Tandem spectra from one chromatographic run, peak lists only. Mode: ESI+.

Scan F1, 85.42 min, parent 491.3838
strong (>30%): 409.0750 431.2747 473.3777
medium (5-30%): 270.2195 333.3014 385.1129 388.8924 405.9700 407.0227 417.2854 432.3402 433.3824 447.2337 449.3904 455.3409 459.3468 463.3089 474.3960

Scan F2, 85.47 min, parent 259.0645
strong (>30%): 156.8798 216.9765 241.1541
medium (5-30%): 136.9996 144.9115 177.0753 181.0167 189.0674 198.0193 199.1254 201.0801 203.0924 213.2077 215.0658 230.2007 231.1489 240.1797 242.1298

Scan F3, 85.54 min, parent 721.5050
strong (>30%): 661.3541 663.5211 703.7209
medium (5-30%): 533.4389 580.7921 595.4584 615.2316 634.9873 636.0931 637.1350 639.2252 640.1708 647.3151 662.5595 664.4565 685.5411 702.6993 704.6401

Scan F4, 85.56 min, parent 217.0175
strong (>30%): 157.0190 173.0808 199.0465
medium (5-30%): 59.0435 115.0326 155.0839 156.0802 157.9893 158.9585 175.0976 198.1948
weak (<5%): 119.1491 129.0515 132.9771 147.1370 174.0942 181.1565 183.0788

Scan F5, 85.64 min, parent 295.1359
strong (>30%): 235.0980 237.1066 277.1731
medium (5-30%): 123.1215 169.1414 177.1467 179.0565 181.1153 193.0707 207.1787 221.2095 234.2208 238.1266 239.1595 249.1767 253.1777 259.2498 278.1500

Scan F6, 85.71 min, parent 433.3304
strong (>30%): 126.9776 141.0171 268.9297 275.0668 289.1297 307.2303 320.8706 322.8570 373.2029 375.2241 415.2987 416.3585
medium (5-30%): 85.1062 148.9982 239.0083 293.1873 318.9506 351.0718

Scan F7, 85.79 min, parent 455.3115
strong (>30%): 373.1087 395.2091 397.3718 437.3997
medium (5-30%): 251.1602 267.2303 315.2801 329.2988 359.2487 367.3454 370.2567 371.1404 381.3031 411.3054 413.4660 419.3488 438.4261 446.7817

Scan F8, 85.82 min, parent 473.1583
strong (>30%): 195.0362 361.1570 417.2191
medium (5-30%): 103.0754 104.9920 116.9681 237.0824 296.9428 305.0951
weak (<5%): 94.9910 121.1018 129.0811 181.0836 222.9734 255.8768 364.9088 388.0356 423.8583

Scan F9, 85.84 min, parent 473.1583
strong (>30%): 237.0624 417.3276 455.3662
medium (5-30%): 195.0737 385.3805 388.1404 391.2071 413.2373 415.1973 456.1270
weak (<5%): 341.2769 343.1329 363.0602 411.4712 429.3330 431.2938 437.2888 454.3849

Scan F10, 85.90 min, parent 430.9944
strong (>30%): 98.9840 104.9922 311.2946
medium (5-30%): 208.9533 210.9504 312.2978 343.0145 361.0250
weak (<5%): 121.0490 139.0252 156.1117 186.9974 261.0211 295.7784 316.9341 332.7668

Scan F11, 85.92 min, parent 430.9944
strong (>30%): 311.2986 318.9646 320.9124 349.0448 371.1453 413.3356
medium (5-30%): 105.0019 208.9625 211.0239 237.1145 312.2547 343.1642 346.1781 372.2084 373.0780 395.3064 412.4891 414.3077

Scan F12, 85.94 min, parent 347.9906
strong (>30%): 288.1589 329.3847 330.3051
medium (5-30%): 178.1895 194.1577 263.0540 266.0930 285.2267 286.2042 290.2788 303.3695 306.1859 307.0601 312.2905 313.2674 318.2450 319.3053 330.9112

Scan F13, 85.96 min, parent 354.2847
strong (>30%): 102.9833 175.0592
medium (5-30%): 336.3282 337.2623
weak (<5%): 222.1423 233.2032 267.0984 268.9614 272.1758 294.1967 295.2255 296.2337 297.1721

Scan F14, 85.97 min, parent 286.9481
strong (>30%): 104.9923
medium (5-30%): 177.0677
weak (<5%): 160.9757 205.0456 208.0332

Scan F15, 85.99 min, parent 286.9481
strong (>30%): 104.9398 269.1976
medium (5-30%): 176.9987 205.0247 213.1363 225.0762 226.1721 227.0644 228.2225 229.0127 240.2926 241.2215 244.0294 245.1702 255.0991 268.2519
weak (<5%): 155.0960 258.2360

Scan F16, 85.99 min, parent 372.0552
strong (>30%): 228.9017 315.0114
weak (<5%): 104.9921 283.2647 314.0033

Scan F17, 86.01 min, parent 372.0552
strong (>30%): 313.9243
medium (5-30%): 287.0534 289.9331 315.0185 354.2987 355.3074
weak (<5%): 283.2350 290.8611 312.1588

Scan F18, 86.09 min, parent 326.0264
strong (>30%): 224.9794 266.0064 266.9899
medium (5-30%): 223.9787
weak (<5%): 222.9941 265.0054

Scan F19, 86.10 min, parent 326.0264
strong (>30%): 266.0423 267.0488 307.2541 308.2566
medium (5-30%): 193.1145 209.1907 252.1797 265.2716 268.0089 280.2715 284.2287 289.2174 290.1843 309.2330
weak (<5%): 181.0782 241.1399 244.0764 283.2482

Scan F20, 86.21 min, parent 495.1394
strong (>30%): 259.0649 439.2032
medium (5-30%): 383.1403

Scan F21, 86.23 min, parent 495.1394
strong (>30%): 258.9810 439.2140
medium (5-30%): 413.2423 435.0425 476.5640 477.4034
weak (<5%): 381.2643 383.2411 407.3447 410.2645 421.4527 437.3241 449.3168 453.2032 478.4474 486.8181

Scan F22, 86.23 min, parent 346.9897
strong (>30%): 104.9922
medium (5-30%): 96.9643 158.0312 164.9203 177.0507 184.9885 230.0625 231.8659 233.0931 259.1659 286.9785 315.0392 315.1103

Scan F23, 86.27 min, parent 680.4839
strong (>30%): 620.5089 624.4677 662.5015 663.5512
medium (5-30%): 351.3019 435.3348 531.1180 592.5347 595.0422 595.9509 598.1880 599.0112 603.4188 619.6692 621.2996 622.3102 623.0651 645.0572

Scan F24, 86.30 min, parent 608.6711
strong (>30%): 552.3550 590.5984 591.4775
medium (5-30%): 296.3556 352.3854 353.3527 496.3843 523.1329 524.1138 527.2493 548.3972 549.2932 550.3386 551.3151 553.3909 564.6658 573.4355 592.4446

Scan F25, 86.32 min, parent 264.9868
strong (>30%): 222.9772 223.9786 264.9874
medium (5-30%): 221.9932 224.9794
weak (<5%): 247.2423 247.9727

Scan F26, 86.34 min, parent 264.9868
strong (>30%): 247.2009
medium (5-30%): 97.0984 122.9838 149.0304 205.0743 207.0891 219.1978 222.0899 223.1407 246.1343 248.1969
weak (<5%): 95.0644 137.0881 163.0789 177.1561 191.2045 204.0692 229.2314

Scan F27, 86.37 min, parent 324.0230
strong (>30%): 264.0035 264.9873
medium (5-30%): 222.9770 239.0005

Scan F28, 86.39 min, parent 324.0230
strong (>30%): 264.0254 265.0011 305.3228 306.1928 307.2526
medium (5-30%): 178.9755 180.0461 195.1812 238.9569 247.1733 261.2101 265.9874 267.0934 268.1924 281.2453 282.1167 288.2394 296.2732

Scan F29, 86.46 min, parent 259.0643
strong (>30%): 156.8796 217.0557 241.2115
medium (5-30%): 121.0385 132.9938 154.9629 159.1951 177.1725 184.9796 197.1592 199.1482 200.2577 213.1284 215.1522 216.2680 223.1330 231.1815 242.1287

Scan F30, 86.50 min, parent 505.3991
strong (>30%): 487.4402
medium (5-30%): 417.3349 420.3219 421.2779 423.0316 424.1914 443.4612 445.2960 446.3033 447.3598 448.2941 459.4339 461.3678 462.3361 469.5337 488.5544 496.9260
weak (<5%): 497.5453

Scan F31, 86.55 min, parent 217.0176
strong (>30%): 155.1599 157.0934 173.1179 199.0886
medium (5-30%): 111.0258 129.0439 158.0435 175.2054 176.0966
weak (<5%): 59.0449 114.1237 115.1069 135.1734 143.1343 161.1065 193.0138 200.2128

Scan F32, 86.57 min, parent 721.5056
strong (>30%): 661.7752 703.5735 704.5453
medium (5-30%): 397.3862 469.4330 493.3499 533.3314 601.4749 635.6357 636.4440 637.1036 639.6195 647.6520 659.8195 661.0669 662.5145 663.5435 685.6893

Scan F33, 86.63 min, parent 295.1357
strong (>30%): 237.0560 277.1873
medium (5-30%): 123.0447 179.0584 207.1454 235.0956 236.1641 239.0742 249.1457 251.1852 253.1594 259.1664 278.2567
weak (<5%): 137.0531 139.0051 177.1043 213.0325 221.1609

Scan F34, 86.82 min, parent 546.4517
strong (>30%): 528.5688 529.4143 546.4572
medium (5-30%): 425.3109 447.3092 458.3573 461.2290 465.2154 486.1827 487.2051 488.2527 489.3190 511.2256 527.7868
weak (<5%): 344.8375 415.2088 464.2216 485.3875

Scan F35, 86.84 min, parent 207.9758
strong (>30%): 137.0793 165.1740 166.0684 167.0831 190.1531 191.1275
medium (5-30%): 71.0792 97.0258 111.0638 124.0518 125.0294 148.1325 150.1947 151.1159 162.1332 167.7976 180.0150 193.1791

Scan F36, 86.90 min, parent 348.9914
strong (>30%): 267.0548 289.2304 331.3665
medium (5-30%): 137.0920 187.0271 193.1397 205.2150 261.2942 264.1109 273.2177 275.2078 288.2647 291.1920 292.1592 305.2977 313.3056 320.7263 340.3469

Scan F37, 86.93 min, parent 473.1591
strong (>30%): 195.0361 237.0832 361.1577 417.2196
medium (5-30%): 103.0755 104.9920 116.9688 267.1213 296.9418
weak (<5%): 113.8787 147.0641 148.1847 227.0430 284.8470 303.1922 341.7022 443.7003

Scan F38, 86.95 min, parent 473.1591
strong (>30%): 237.0460 417.2620
medium (5-30%): 195.0023 385.3550 388.1162 391.0860 413.0010 414.4421 415.3535 454.3066 455.3490 456.2786
weak (<5%): 287.0306 361.1693 389.0252 429.3105 437.4301 464.7800

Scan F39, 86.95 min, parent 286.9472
strong (>30%): 104.9922
medium (5-30%): 177.0675
weak (<5%): 205.0459

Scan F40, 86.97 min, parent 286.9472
strong (>30%): 104.9706 229.0379 269.1562
medium (5-30%): 137.0769 155.0757 177.0843 187.0559 205.0530 213.1672 226.1827 227.0999 241.2080 243.1281 244.0161 245.0826 259.2216 268.2636 270.1174

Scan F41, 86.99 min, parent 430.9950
strong (>30%): 98.9840 104.9922 208.9532 311.2945
medium (5-30%): 210.9502 312.2980 320.9182 343.0157 364.8730
weak (<5%): 163.0490 195.0373 227.0445 275.9346 283.7627 299.9983 341.7117 370.7362 371.0995

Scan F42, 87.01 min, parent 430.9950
strong (>30%): 311.2655 318.9647 320.9503 349.0584 413.3199
medium (5-30%): 104.9585 194.9951 208.9956 237.1028 312.3296 341.2060 343.1823 346.0405 370.3695 371.3162 373.0151 412.3211 414.2468

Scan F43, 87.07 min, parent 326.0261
strong (>30%): 224.9793 266.9872
medium (5-30%): 98.9841 223.9951 249.9745 266.0061 267.0114 267.9940
weak (<5%): 137.0578 153.0703 163.0342 174.9922 197.0792 233.0372

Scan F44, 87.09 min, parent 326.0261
strong (>30%): 266.9941
medium (5-30%): 122.9794 137.0320 197.1214 245.0435 250.9374 253.1962 266.1252 269.0632 285.2124 308.2583 309.2480 310.1547
weak (<5%): 133.1227 195.1540 265.2710 268.0708 281.2385

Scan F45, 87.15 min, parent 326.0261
strong (>30%): 265.9993 267.0648 308.2327
medium (5-30%): 244.0991 263.2348 265.2185 268.1482 284.1521 290.2788 291.2697 307.2081 309.2655
weak (<5%): 123.0313 237.2546 238.2334 251.2660 252.1096 283.2571

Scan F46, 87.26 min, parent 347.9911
strong (>30%): 288.2011 329.4098 330.2576
medium (5-30%): 186.9648 249.1450 263.2357 266.0961 273.1448 286.0378 287.3065 290.3054 304.3654 306.0255 313.3136 319.2074 320.3061 326.3518 331.2864

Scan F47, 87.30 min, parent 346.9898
strong (>30%): 287.0110 289.1100 329.2780
medium (5-30%): 135.1189 163.0681 187.0242 193.0864 203.1602 209.1508 233.1783 259.1706 264.9789 285.2567 301.1498 305.2508 311.1978 319.2386 330.4111

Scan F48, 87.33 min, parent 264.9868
strong (>30%): 222.9770 223.9784 264.9872
medium (5-30%): 221.9931 224.9792
weak (<5%): 247.2425 247.9722

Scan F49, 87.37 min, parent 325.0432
strong (>30%): 265.0588 266.0145 307.2020
medium (5-30%): 123.0043 181.0701 193.0683 195.0705 237.0893 242.9727 251.0892 263.2651 264.3189 267.1125 279.2762 283.1194 289.2624 306.1944 308.2330

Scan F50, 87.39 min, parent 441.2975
strong (>30%): 315.1703 367.2665 381.1489 383.2192 423.3353
medium (5-30%): 195.1242 251.1917 253.1256 259.1236 269.1805 301.1415 309.1928 311.2663 353.2923 357.1838 359.1028 397.1546 424.4892

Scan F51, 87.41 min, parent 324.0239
strong (>30%): 264.0452 264.9968 305.1794 306.1976
medium (5-30%): 179.0147 179.9761 235.1467 239.0229 250.2386 261.1229 263.1517 266.0935 268.1510 281.2055 282.1728 288.3194 296.2348 307.2235

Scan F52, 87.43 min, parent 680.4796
strong (>30%): 620.5790 624.5692 662.5874 663.6519
medium (5-30%): 353.2828 492.4768 595.1855 596.3438 598.8979 603.5264 604.6055 619.6925 621.3526 622.4621 637.6414 644.8013 671.5569 672.2671

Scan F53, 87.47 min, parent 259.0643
strong (>30%): 156.9437 217.0937 241.2189
medium (5-30%): 128.0116 147.1208 151.0953 159.1781 176.9861 179.1937 185.0898 190.1303 199.0466 201.0753 203.0752 215.1334 218.0258 240.1463 242.1346

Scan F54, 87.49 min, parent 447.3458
strong (>30%): 141.0529 289.1468 307.1952
medium (5-30%): 85.0465 99.0474 148.9578 288.2887 429.3942
weak (<5%): 83.1038 387.2227 430.3360 431.1537

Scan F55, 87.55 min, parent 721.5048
strong (>30%): 639.4918 661.5586 663.4147 703.0976 703.7681
medium (5-30%): 183.9752 455.1871 531.4022 537.7277 597.6634 633.5089 635.7135 636.5059 637.2666 662.6666 677.5052 691.7668 704.7254

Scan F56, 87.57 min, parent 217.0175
strong (>30%): 155.1335 156.9866 173.0966 199.1138
medium (5-30%): 114.9979 129.0603 161.0605 175.0036 189.0786
weak (<5%): 147.0968 157.8909 159.1496 159.9394 171.0421 175.9841 181.0683 182.1773 198.0411

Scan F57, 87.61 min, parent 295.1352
strong (>30%): 235.1469 277.2776
medium (5-30%): 139.1140 177.0120 179.1432 207.1665 221.2048 237.0569 249.2565 253.2181 259.2337 276.2466 278.2739
weak (<5%): 137.0670 181.1771 195.1959 222.1383 234.1434

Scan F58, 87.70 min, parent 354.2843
strong (>30%): 102.9831 175.0638
medium (5-30%): 294.2033 336.2238 337.3177
weak (<5%): 182.0933 269.0314 273.0587 295.1269 296.1414 297.1920 318.3805

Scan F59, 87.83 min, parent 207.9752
strong (>30%): 165.0377 166.1140 180.1577 190.1812 191.0435
medium (5-30%): 94.9308 96.0828 105.1329 124.0710 125.1435 132.9039 147.0099 149.1718 150.1074 151.0471 164.0772 166.9667 189.1785

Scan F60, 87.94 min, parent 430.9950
strong (>30%): 98.9841 104.9923 311.2949
medium (5-30%): 208.9535 210.9505 312.2976 343.0142
weak (<5%): 91.9483 105.8792 174.9629 184.9858 193.1965 195.9237 213.9371 214.1562 341.7190 364.8699 369.2744

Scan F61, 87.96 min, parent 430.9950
strong (>30%): 311.3085 312.3498 318.8724 320.9557 349.0864 373.2234 413.4042
medium (5-30%): 104.9963 209.0086 237.0726 343.2746 346.1953 371.1760 372.1518 387.3859 395.3209 412.4812 414.3130

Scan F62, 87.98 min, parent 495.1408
strong (>30%): 259.0651 383.1409 439.2034
medium (5-30%): 327.0782
weak (<5%): 217.0183

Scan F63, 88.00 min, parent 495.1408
strong (>30%): 259.0134 439.2062
medium (5-30%): 413.1655 435.3556 476.4960 477.3906
weak (<5%): 383.1490 407.3803 410.2656 421.3069 437.3456 459.3058 478.4278

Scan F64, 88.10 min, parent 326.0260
strong (>30%): 224.9791 266.9867
medium (5-30%): 98.9840 223.9950 249.9744 266.0056 267.0109 267.9929
weak (<5%): 153.0701 163.0342 174.9919 197.0788 233.0361 245.1485

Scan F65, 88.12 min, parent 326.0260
strong (>30%): 267.0957 309.2078
medium (5-30%): 133.0343 136.9941 197.0750 239.2706 245.1369 251.0337 253.1231 268.0965 269.1107 284.7166 308.2636 310.3396
weak (<5%): 164.0794 177.1065 211.1822 291.2098

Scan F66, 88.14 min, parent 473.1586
strong (>30%): 195.0361 237.0830 361.1578 417.2192
medium (5-30%): 103.0751 116.9680 296.9418
weak (<5%): 142.8557 148.1664 215.0751 217.0216 253.1349 299.9757 344.0827

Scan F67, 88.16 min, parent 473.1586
strong (>30%): 237.0317 417.2480
medium (5-30%): 195.0147 357.1181 388.0446 391.0979 413.0099 415.1927 437.3143 454.4181 455.4222 456.3589
weak (<5%): 385.3087 389.0708 399.2770 414.0132 429.2328 431.2697

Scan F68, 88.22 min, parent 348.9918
strong (>30%): 267.0204 331.2618
medium (5-30%): 163.0085 177.1578 186.9686 195.0992 261.0000 273.0769 289.1941 291.0930 303.3333 305.1983 313.2780 320.0685 321.2968 330.2202 332.1296 340.2355

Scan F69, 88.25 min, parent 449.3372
strong (>30%): 96.0256 101.9967 115.0459 133.0477 149.0238 150.0274 179.0261 299.8007 300.1891 361.3052 389.2209 431.3976 439.2178

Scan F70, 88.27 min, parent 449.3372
strong (>30%): 290.1092 389.2311 391.0126 431.3892
medium (5-30%): 141.0752 142.0634 289.0549 291.1396 308.1266 309.2086 361.2971 364.0914 365.1656 367.1791 405.2650 407.2627 413.3273 432.3104

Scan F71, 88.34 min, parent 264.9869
strong (>30%): 222.9769 223.9784 264.9871
medium (5-30%): 221.9928 224.9791
weak (<5%): 247.2424 247.9721

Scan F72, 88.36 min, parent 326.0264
strong (>30%): 224.9792 266.0062 266.9897
medium (5-30%): 223.9785
weak (<5%): 222.9941

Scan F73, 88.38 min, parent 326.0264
strong (>30%): 265.8867
medium (5-30%): 266.9679 268.1028 284.2101 307.3029 308.2432 309.1681
weak (<5%): 193.0973 238.1472 240.9810 244.0315 245.0191 252.1837 279.3022 283.1304 289.2296 290.3190 298.2655

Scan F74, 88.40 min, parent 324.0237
strong (>30%): 263.9818 264.9580 305.1349 306.2310
medium (5-30%): 179.0342 180.0144 193.0520 209.1074 235.1825 239.0556 250.1134 262.1542 266.1420 267.1301 282.1654 288.1458 296.2523 307.1590

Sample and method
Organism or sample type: Homo sapiens
Instrument: LTQ Orbitrap Velos
Study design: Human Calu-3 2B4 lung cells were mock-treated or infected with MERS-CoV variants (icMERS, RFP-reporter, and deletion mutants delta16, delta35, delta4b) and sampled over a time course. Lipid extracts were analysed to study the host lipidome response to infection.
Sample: treatment: MERS-CoV expressing RFP infection; method: lipidomics, positive mode; material: Calu-3 2B4 cells; time: 24 hours
Dataset: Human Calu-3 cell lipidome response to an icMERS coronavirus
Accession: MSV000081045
